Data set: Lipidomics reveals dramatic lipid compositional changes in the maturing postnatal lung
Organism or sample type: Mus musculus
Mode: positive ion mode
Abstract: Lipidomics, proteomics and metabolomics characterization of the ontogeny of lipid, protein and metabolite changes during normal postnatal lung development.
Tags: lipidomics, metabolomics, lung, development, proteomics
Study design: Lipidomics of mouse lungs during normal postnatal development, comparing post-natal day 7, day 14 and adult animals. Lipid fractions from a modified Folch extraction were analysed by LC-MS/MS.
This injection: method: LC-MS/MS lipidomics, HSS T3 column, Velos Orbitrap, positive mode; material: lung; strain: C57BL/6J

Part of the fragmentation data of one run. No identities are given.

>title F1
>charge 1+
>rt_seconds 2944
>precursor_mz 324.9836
#Peak m/z, abundance
81.013, 7
126.170, 9
143.091, 8
171.787, 7
181.175, 16
207.090, 19
215.171, 7
248.203, 7
253.178, 7
265.021, 20
267.219, 18
281.097, 8
306.229, 11
307.285, 100

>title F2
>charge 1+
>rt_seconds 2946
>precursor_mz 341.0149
#Peak m/z, abundance
95.077, 26
97.135, 19
123.096, 16
125.128, 9
137.158, 6
179.230, 5
249.279, 7
267.309, 37
285.266, 52
323.334, 9
325.025, 100
325.967, 58

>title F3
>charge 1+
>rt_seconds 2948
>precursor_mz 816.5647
#Peak m/z, abundance
184.028, 58
185.031, 6
627.614, 6
628.565, 10
629.585, 50
630.563, 32
631.568, 100
647.627, 4
673.544, 5
675.629, 10
758.687, 11
798.785, 10

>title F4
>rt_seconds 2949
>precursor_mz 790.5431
#Peak m/z, abundance
184.044, 8
603.594, 14
604.590, 18
605.559, 100
649.556, 24

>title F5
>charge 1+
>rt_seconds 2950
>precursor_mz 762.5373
#Peak m/z, abundance
184.030, 47
550.352, 4
577.523, 64
621.506, 100

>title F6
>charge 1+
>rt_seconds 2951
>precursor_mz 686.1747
#Peak m/z, abundance
146.982, 11
152.061, 7
184.071, 38
223.062, 35
225.042, 16
281.049, 24
285.007, 39
299.058, 43
341.010, 14
355.067, 100
359.024, 18
625.251, 7
627.433, 18
675.819, 7

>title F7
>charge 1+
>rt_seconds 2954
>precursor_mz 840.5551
#Peak m/z, abundance
653.556, 13
654.571, 18
655.527, 100
656.199, 5

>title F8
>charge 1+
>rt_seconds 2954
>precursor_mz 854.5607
#Peak m/z, abundance
183.993, 100
669.478, 16
794.609, 7
795.490, 20
836.533, 11

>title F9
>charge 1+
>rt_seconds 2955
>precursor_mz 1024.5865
#Peak m/z, abundance
426.241, 6
548.556, 7
586.216, 8
635.736, 8
682.838, 11
770.549, 19
780.446, 6
807.853, 7
817.702, 9
830.669, 100
836.719, 8
855.582, 6
966.539, 13
1006.735, 29

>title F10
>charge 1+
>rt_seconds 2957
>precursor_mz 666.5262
#Peak m/z, abundance
184.072, 100
185.075, 28
186.076, 12

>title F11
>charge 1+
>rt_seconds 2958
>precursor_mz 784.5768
#Peak m/z, abundance
183.992, 100
184.998, 8
186.010, 5
599.585, 12
643.520, 12
725.432, 6

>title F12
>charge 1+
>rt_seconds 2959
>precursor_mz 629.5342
#Peak m/z, abundance
269.165, 5
270.231, 6
341.279, 53
342.264, 100
343.233, 55

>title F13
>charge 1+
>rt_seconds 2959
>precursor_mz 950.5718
#Peak m/z, abundance
381.336, 26
593.162, 36
625.572, 56
635.641, 39
651.560, 56
711.472, 38
724.507, 37
756.698, 41
782.468, 26
863.503, 40
890.459, 26
892.583, 100
893.613, 31
932.743, 58

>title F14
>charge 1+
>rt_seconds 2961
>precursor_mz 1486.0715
#Peak m/z, abundance
730.558, 86
744.589, 12
756.552, 100
770.557, 15
913.671, 4
939.672, 5
1427.018, 5

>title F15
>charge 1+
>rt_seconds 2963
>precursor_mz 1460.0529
#Peak m/z, abundance
704.501, 20
730.521, 100
744.550, 14
756.534, 27
913.573, 5
1401.024, 4

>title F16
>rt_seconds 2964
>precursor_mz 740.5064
#Peak m/z, abundance
146.981, 10
184.072, 100
311.256, 10
312.259, 12
313.261, 7
535.469, 5
557.450, 13
598.487, 5
599.490, 46
681.440, 5

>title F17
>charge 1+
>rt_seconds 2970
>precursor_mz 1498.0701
#Peak m/z, abundance
718.530, 85
732.622, 11
780.551, 100
794.577, 14
806.717, 4
901.611, 5
963.726, 6
1439.148, 5

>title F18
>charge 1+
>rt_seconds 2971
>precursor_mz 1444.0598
#Peak m/z, abundance
664.538, 100
678.631, 9
780.554, 91
794.547, 17
963.594, 13
1384.979, 4

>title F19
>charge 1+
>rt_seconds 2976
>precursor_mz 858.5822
#Peak m/z, abundance
183.978, 100
185.004, 26
186.013, 8
651.634, 4
673.550, 21
771.563, 8

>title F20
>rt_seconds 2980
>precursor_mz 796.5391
#Peak m/z, abundance
184.031, 100
198.104, 4
389.323, 8
478.331, 5
611.567, 12
612.569, 5
613.588, 9
655.600, 6
736.553, 23
737.523, 34
738.598, 5
778.556, 94
779.661, 5

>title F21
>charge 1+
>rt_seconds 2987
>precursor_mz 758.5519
#Peak m/z, abundance
184.023, 100
185.023, 33
186.011, 12

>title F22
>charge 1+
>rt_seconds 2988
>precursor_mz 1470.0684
#Peak m/z, abundance
664.580, 95
665.554, 73
678.658, 12
690.584, 28
691.638, 26
768.509, 10
780.636, 20
781.636, 21
806.606, 78
807.635, 100
820.706, 12
821.613, 18
990.702, 11
1412.056, 12

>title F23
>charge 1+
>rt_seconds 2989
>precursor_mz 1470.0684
#Peak m/z, abundance
664.562, 100
678.616, 9
690.563, 36
704.557, 4
780.565, 28
794.641, 7
806.584, 95
820.584, 14
963.683, 4
989.596, 14
1410.991, 8

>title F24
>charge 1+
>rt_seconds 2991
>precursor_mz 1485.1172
#Peak m/z, abundance
703.568, 47
704.571, 21
705.590, 12
780.608, 16
781.606, 36
782.573, 80
795.676, 4
796.654, 9
963.584, 13
964.636, 42
965.621, 100

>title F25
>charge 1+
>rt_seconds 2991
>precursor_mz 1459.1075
#Peak m/z, abundance
703.601, 58
756.559, 86
770.541, 8
939.577, 100

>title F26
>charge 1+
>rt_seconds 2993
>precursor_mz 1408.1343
#Peak m/z, abundance
703.618, 61
704.623, 100
705.599, 53
718.594, 6
886.666, 30
887.662, 58
888.656, 47

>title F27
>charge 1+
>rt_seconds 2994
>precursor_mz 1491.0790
#Peak m/z, abundance
703.616, 35
704.682, 29
712.638, 33
735.766, 20
736.689, 30
756.741, 18
757.688, 13
780.629, 42
788.717, 36
789.689, 100
803.702, 13
886.758, 14
971.712, 33
972.758, 55

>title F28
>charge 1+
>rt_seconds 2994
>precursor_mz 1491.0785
#Peak m/z, abundance
703.577, 42
704.563, 17
734.683, 24
735.604, 12
756.531, 16
757.687, 20
770.593, 15
782.775, 16
786.654, 18
788.639, 86
971.704, 100
972.580, 10
1139.408, 15
1432.422, 25

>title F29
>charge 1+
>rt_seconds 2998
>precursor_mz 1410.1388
#Peak m/z, abundance
124.999, 5
184.072, 100
185.075, 20
186.076, 10

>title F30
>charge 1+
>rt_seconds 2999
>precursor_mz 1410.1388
#Peak m/z, abundance
703.548, 35
704.587, 87
705.588, 100
706.603, 86
707.578, 39
720.675, 6
886.724, 9
887.645, 38
888.667, 57
889.661, 93
890.662, 59

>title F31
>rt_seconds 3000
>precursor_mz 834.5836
#Peak m/z, abundance
184.000, 100
185.031, 25
186.058, 9
649.554, 13

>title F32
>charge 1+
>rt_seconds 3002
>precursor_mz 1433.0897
#Peak m/z, abundance
703.575, 59
730.586, 85
744.616, 9
913.584, 100

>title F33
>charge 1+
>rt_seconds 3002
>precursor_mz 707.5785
#Peak m/z, abundance
124.999, 7
184.072, 100
185.075, 24
186.076, 17
187.080, 5

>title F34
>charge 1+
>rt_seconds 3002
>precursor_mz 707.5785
#Peak m/z, abundance
184.002, 100
184.990, 29
185.977, 23
186.964, 7
689.566, 10

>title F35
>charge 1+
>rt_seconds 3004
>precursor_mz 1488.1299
#Peak m/z, abundance
703.545, 20
704.646, 47
705.601, 37
706.512, 63
782.502, 100
783.529, 64
784.566, 77
785.559, 35
796.613, 10
798.555, 10
965.629, 20
966.606, 59
967.599, 100
968.617, 61

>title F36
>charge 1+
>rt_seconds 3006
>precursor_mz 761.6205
#Peak m/z, abundance
184.015, 100
184.978, 17
185.907, 6
502.421, 8
576.665, 5
578.529, 6
599.602, 8
620.525, 11
621.875, 27
702.572, 31
703.437, 10
732.317, 6
743.641, 21
744.597, 10

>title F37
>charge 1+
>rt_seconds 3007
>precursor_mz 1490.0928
#Peak m/z, abundance
706.569, 46
707.578, 65
708.601, 33
720.517, 5
721.602, 10
722.559, 7
782.559, 46
783.578, 100
784.587, 56
797.693, 11
798.566, 7
966.642, 8
967.677, 7
1431.120, 11

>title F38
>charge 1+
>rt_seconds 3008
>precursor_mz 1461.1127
#Peak m/z, abundance
705.819, 5
706.525, 82
720.538, 15
756.522, 100
757.508, 4
758.598, 4
770.532, 14
939.593, 6
940.629, 4
941.629, 5
1402.951, 4

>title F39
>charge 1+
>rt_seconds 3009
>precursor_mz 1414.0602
#Peak m/z, abundance
706.590, 63
707.570, 100
708.558, 62
720.563, 8
721.567, 15
722.553, 9
890.603, 6
891.640, 6
1355.014, 5

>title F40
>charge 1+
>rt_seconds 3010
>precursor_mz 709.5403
#Peak m/z, abundance
184.072, 100
185.076, 37
186.076, 31
187.080, 4

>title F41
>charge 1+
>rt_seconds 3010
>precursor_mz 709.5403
#Peak m/z, abundance
184.053, 100
185.028, 46
186.032, 39
186.994, 7

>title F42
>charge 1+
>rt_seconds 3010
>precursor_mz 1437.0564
#Peak m/z, abundance
706.571, 89
707.557, 84
720.598, 11
721.556, 15
730.557, 93
731.575, 100
744.571, 13
745.682, 16
890.722, 5
913.619, 6
914.613, 6
1377.997, 9

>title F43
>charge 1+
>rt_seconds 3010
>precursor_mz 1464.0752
#Peak m/z, abundance
706.584, 55
707.592, 76
708.561, 42
720.635, 9
721.660, 12
756.626, 49
757.598, 100
758.576, 63
770.557, 7
771.607, 13
772.676, 8
940.733, 5
941.627, 6
1405.074, 8

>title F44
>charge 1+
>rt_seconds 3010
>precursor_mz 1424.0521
#Peak m/z, abundance
706.558, 89
718.536, 100
720.572, 21
732.576, 15
889.700, 7
901.627, 5
1071.132, 10
1365.007, 5

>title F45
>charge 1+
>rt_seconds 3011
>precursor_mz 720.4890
#Peak m/z, abundance
183.981, 19
197.986, 7
238.229, 5
336.190, 100
385.254, 47
661.515, 7
702.466, 23

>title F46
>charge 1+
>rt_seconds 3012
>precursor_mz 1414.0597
#Peak m/z, abundance
124.999, 4
184.072, 100
185.076, 20
186.076, 12

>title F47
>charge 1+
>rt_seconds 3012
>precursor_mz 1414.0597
#Peak m/z, abundance
706.582, 26
707.549, 80
708.565, 100
709.532, 70
710.528, 28
721.588, 9
722.571, 14
723.614, 8
891.668, 6
892.643, 6
1357.123, 7

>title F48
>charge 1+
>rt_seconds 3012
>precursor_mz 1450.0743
#Peak m/z, abundance
706.637, 97
707.559, 88
708.578, 4
720.552, 18
721.573, 14
744.544, 100
745.579, 95
746.636, 4
758.652, 18
759.669, 10
889.637, 10
927.702, 8
928.678, 9
1392.001, 5

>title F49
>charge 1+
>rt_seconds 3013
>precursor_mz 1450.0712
#Peak m/z, abundance
706.564, 92
720.602, 11
744.591, 100
758.553, 13
889.607, 6
927.673, 4
1391.171, 5

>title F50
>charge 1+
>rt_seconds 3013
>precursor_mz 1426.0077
#Peak m/z, abundance
706.516, 51
707.500, 59
708.639, 34
709.711, 10
718.666, 13
719.592, 37
720.586, 100
721.565, 70
722.836, 12
733.526, 12
734.680, 11
889.682, 8
1075.729, 14
1368.008, 5

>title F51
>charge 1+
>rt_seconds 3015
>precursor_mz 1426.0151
#Peak m/z, abundance
706.529, 51
707.519, 69
708.611, 23
718.567, 27
719.620, 72
720.621, 100
721.622, 9
722.683, 6
733.580, 13
734.612, 7
889.647, 10
890.628, 6
1073.064, 7
1366.896, 11

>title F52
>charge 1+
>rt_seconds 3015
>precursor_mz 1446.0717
#Peak m/z, abundance
706.581, 50
720.538, 8
740.564, 100
754.585, 13
889.623, 6
923.741, 5
1387.002, 6

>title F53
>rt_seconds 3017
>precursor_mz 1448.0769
#Peak m/z, abundance
706.713, 68
707.701, 81
708.598, 15
720.652, 12
740.652, 33
741.689, 97
742.646, 100
755.656, 10
756.745, 23
890.903, 9
891.675, 16
1094.404, 21
1095.370, 13
1388.870, 11

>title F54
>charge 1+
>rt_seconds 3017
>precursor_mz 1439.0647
#Peak m/z, abundance
706.642, 39
707.546, 84
708.659, 63
709.720, 28
721.492, 13
722.601, 11
730.623, 22
731.710, 61
732.674, 100
733.649, 56
746.531, 9
747.680, 14
891.646, 12
1086.318, 15

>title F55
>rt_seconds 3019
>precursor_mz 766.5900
#Peak m/z, abundance
184.007, 35
184.943, 5
597.454, 100
624.483, 5
625.499, 45
707.448, 9
708.525, 15
748.513, 16

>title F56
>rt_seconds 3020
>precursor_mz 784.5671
#Peak m/z, abundance
183.983, 100
184.964, 25
185.949, 11
262.018, 6
643.536, 12
766.667, 5

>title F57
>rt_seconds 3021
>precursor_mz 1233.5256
#Peak m/z, abundance
526.474, 36
527.680, 44
706.428, 44
722.597, 28
740.757, 34
754.538, 22
782.600, 100
809.736, 31
841.708, 27
921.659, 19
937.759, 24
1174.945, 39
1200.001, 35
1216.197, 51

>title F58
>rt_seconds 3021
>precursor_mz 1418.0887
#Peak m/z, abundance
706.550, 12
707.544, 50
708.571, 80
709.581, 100
710.552, 74
711.573, 39
712.539, 13
721.615, 6
722.588, 10
723.582, 14
724.629, 10
725.583, 5
894.732, 5
1359.122, 6

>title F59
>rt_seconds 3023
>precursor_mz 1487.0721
#Peak m/z, abundance
706.545, 75
707.535, 74
720.588, 9
721.629, 11
780.563, 87
781.578, 100
794.562, 8
795.536, 12
963.611, 5
964.630, 7
1427.995, 10

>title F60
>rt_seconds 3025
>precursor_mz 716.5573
#Peak m/z, abundance
183.968, 100
450.236, 23
451.087, 7
656.480, 6
657.436, 21

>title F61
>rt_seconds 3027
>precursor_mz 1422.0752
#Peak m/z, abundance
587.914, 17
706.598, 80
707.400, 9
708.664, 13
715.751, 31
716.635, 100
720.631, 4
730.673, 14
889.598, 5
1068.880, 5
1069.734, 10

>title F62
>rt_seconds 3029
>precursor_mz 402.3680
#Peak m/z, abundance
151.169, 4
233.178, 4
241.123, 4
255.225, 9
366.262, 7
367.304, 100
384.330, 35
385.339, 40

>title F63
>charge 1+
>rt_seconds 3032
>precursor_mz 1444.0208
#Peak m/z, abundance
478.365, 27
678.639, 32
706.547, 100
718.530, 22
720.662, 32
738.604, 67
752.732, 57
805.581, 19
829.684, 24
1090.816, 83
1342.248, 16
1384.131, 19
1397.913, 21
1425.977, 34

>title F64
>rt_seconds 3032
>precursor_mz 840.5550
#Peak m/z, abundance
653.550, 11
654.559, 15
655.535, 100

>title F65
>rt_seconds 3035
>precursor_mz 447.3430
#Peak m/z, abundance
85.050, 20
99.081, 15
141.050, 66
148.989, 4
289.040, 100
307.096, 34
429.300, 6
431.150, 5

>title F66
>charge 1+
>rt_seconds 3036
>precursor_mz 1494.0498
#Peak m/z, abundance
706.589, 65
707.617, 15
708.510, 9
720.574, 10
728.596, 12
786.588, 11
787.722, 22
788.537, 100
789.278, 5
802.640, 10
890.609, 5
971.563, 8
1435.009, 13
1476.195, 5

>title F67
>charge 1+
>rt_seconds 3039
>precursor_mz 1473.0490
#Peak m/z, abundance
706.616, 41
707.745, 69
708.526, 20
709.639, 15
720.686, 11
764.950, 26
765.902, 19
766.717, 100
767.609, 41
792.635, 14
956.148, 30
1070.671, 20
1120.360, 15
1414.053, 14

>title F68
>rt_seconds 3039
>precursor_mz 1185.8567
#Peak m/z, abundance
480.318, 100
480.935, 5
494.373, 9
706.547, 98
707.493, 6
720.565, 19
1126.840, 5

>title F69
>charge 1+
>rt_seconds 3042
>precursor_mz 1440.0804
#Peak m/z, abundance
706.545, 92
707.582, 76
720.544, 13
721.524, 16
734.603, 91
735.602, 100
748.535, 12
749.625, 19
889.517, 6
890.559, 5
917.700, 6
1087.682, 12
1088.475, 6
1382.060, 10

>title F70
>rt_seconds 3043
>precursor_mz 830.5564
#Peak m/z, abundance
183.976, 100
308.017, 29
645.627, 19
771.552, 11
812.520, 16

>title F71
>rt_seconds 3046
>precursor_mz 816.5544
#Peak m/z, abundance
183.981, 6
629.580, 13
630.645, 19
631.556, 100
632.217, 5
675.551, 11

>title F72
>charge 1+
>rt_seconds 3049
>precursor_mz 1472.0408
#Peak m/z, abundance
706.704, 79
707.679, 79
708.562, 43
720.670, 21
721.626, 11
728.648, 13
764.574, 67
765.629, 100
766.594, 83
779.630, 29
780.607, 41
889.755, 14
1119.481, 18
1412.882, 12

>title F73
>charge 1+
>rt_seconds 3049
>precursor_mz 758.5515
#Peak m/z, abundance
184.013, 100
184.989, 20
185.978, 7
361.234, 4
398.199, 17
740.545, 5

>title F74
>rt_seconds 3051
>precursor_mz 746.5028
#Peak m/z, abundance
184.037, 6
362.218, 100
362.832, 5
385.278, 40
386.195, 4
605.519, 5
728.524, 17

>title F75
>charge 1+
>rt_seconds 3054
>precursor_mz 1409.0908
#Peak m/z, abundance
703.583, 60
706.541, 81
717.588, 5
720.629, 10
889.594, 100

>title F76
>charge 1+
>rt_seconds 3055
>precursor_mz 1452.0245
#Peak m/z, abundance
706.671, 69
707.717, 71
708.646, 22
709.520, 23
722.622, 12
745.042, 26
745.702, 50
746.633, 100
747.572, 67
761.763, 12
831.748, 8
889.671, 16
1072.339, 8
1394.108, 16

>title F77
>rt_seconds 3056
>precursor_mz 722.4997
#Peak m/z, abundance
184.020, 37
539.485, 8
581.509, 100
662.475, 8
663.498, 31

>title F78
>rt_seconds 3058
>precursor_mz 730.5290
#Peak m/z, abundance
183.995, 100
547.557, 9
670.483, 12
671.478, 67

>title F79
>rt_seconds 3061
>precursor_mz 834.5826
#Peak m/z, abundance
183.999, 100
184.972, 20
186.101, 12
649.565, 8

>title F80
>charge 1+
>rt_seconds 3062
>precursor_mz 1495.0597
#Peak m/z, abundance
706.619, 59
707.535, 11
720.631, 7
732.757, 6
740.641, 8
756.733, 8
789.708, 20
790.565, 100
804.529, 15
889.704, 7
973.710, 7
1142.221, 13
1435.937, 7
1437.015, 9

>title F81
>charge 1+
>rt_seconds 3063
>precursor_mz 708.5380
#Peak m/z, abundance
184.072, 100
185.076, 26
186.076, 12

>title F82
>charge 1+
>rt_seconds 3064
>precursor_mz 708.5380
#Peak m/z, abundance
184.046, 100
185.010, 28
186.012, 11

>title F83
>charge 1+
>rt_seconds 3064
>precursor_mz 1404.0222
#Peak m/z, abundance
622.450, 16
698.586, 11
706.623, 64
707.614, 87
708.595, 100
712.399, 8
878.664, 7
881.549, 13
1213.791, 11
1219.271, 10
1281.331, 12
1345.411, 8
1359.438, 10
1386.162, 7

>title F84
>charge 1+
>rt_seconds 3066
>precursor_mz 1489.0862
#Peak m/z, abundance
706.498, 81
707.501, 62
720.693, 8
721.609, 8
732.617, 6
733.564, 6
756.540, 5
757.545, 6
782.598, 100
783.546, 99
796.574, 12
797.669, 12
889.712, 5
1430.067, 10

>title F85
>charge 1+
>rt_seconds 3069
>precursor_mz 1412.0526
#Peak m/z, abundance
706.520, 100
707.515, 93
720.524, 16
721.518, 14
890.644, 8
1353.977, 5

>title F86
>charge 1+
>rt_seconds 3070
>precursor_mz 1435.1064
#Peak m/z, abundance
703.579, 39
706.548, 78
720.568, 7
728.572, 6
729.609, 78
732.566, 53
743.643, 7
746.612, 7
889.582, 100
915.650, 73
1376.146, 4

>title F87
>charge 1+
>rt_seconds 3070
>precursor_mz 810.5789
#Peak m/z, abundance
124.999, 7
184.072, 100
185.075, 24
186.076, 15

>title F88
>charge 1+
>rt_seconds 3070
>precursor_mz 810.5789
#Peak m/z, abundance
184.030, 100
184.985, 31
186.004, 18
669.657, 5
792.642, 8

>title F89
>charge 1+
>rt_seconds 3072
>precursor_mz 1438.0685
#Peak m/z, abundance
706.530, 86
720.599, 13
732.561, 100
746.579, 13
889.567, 6
915.625, 5
1379.099, 6

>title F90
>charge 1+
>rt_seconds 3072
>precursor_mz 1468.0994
#Peak m/z, abundance
732.545, 25
733.545, 73
734.573, 100
735.532, 73
736.590, 24
747.603, 10
748.578, 15
749.592, 10
750.682, 5
917.693, 4
918.594, 6
1409.023, 9

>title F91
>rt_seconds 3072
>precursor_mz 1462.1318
#Peak m/z, abundance
706.678, 20
729.583, 57
730.591, 75
732.568, 83
733.585, 71
744.712, 5
746.698, 13
747.582, 7
755.547, 5
756.576, 23
913.696, 4
915.606, 73
916.633, 100
1403.018, 13
